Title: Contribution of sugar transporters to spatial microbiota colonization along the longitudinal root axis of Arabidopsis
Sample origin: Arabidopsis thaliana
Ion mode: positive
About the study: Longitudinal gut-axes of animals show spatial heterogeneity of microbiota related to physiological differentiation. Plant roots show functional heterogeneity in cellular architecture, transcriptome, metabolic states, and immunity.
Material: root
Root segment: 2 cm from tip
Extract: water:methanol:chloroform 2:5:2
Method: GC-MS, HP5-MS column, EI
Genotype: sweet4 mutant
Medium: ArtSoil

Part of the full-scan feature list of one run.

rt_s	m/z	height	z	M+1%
760	244.1	4.0e3	-	-
760	363.1	3.9e3	1	28
760	214.1	3.4e3	-	-
760	119.0	3.3e3	-	-
760	155.0	3.3e3	-	-
760	205.0	3.3e3	-	-
760	247.1	2.8e3	-	-
760	70.0	2.5e3	-	-
760	61.0	2.5e3	-	-
760	125.0	2.3e3	-	-
760	319.1	2.3e3	-	-
760	260.0	2.3e3	-	-
760	242.0	2.2e3	-	-
760	248.0	2.2e3	-	-
760	135.0	2.1e3	-	-
760	113.0	2.1e3	-	-
760	163.0	1.9e3	-	-
760	145.1	1.8e3	-	-
760	99.0	1.8e3	-	-
761	305.1	1.2e4	1	30
761	336.1	6.8e3	-	-
761	347.1	4.1e3	-	-
761	84.0	3.0e3	-	-
761	337.1	2.7e3	1	31
761	273.0	2.5e3	-	-
761	229.0	2.4e3	-	-
761	156.0	2.2e3	-	-
761	408.2	9.5e3	1	37
761	271.0	5.8e3	1	29
761	308.1	2.3e3	-	-
761	451.1	8.4e3	1	29
761	307.1	5.9e3	-	-
761	299.0	2.2e3	1	29
763	244.1	2.8e3	-	-
764	346.1	1.8e3	-	-
764	245.1	2.7e3	-	-
764	212.1	2.2e3	-	-
765	174.1	4.3e3	-	-
767	197.1	4.3e3	1	23
767	212.1	2.1e3	-	-
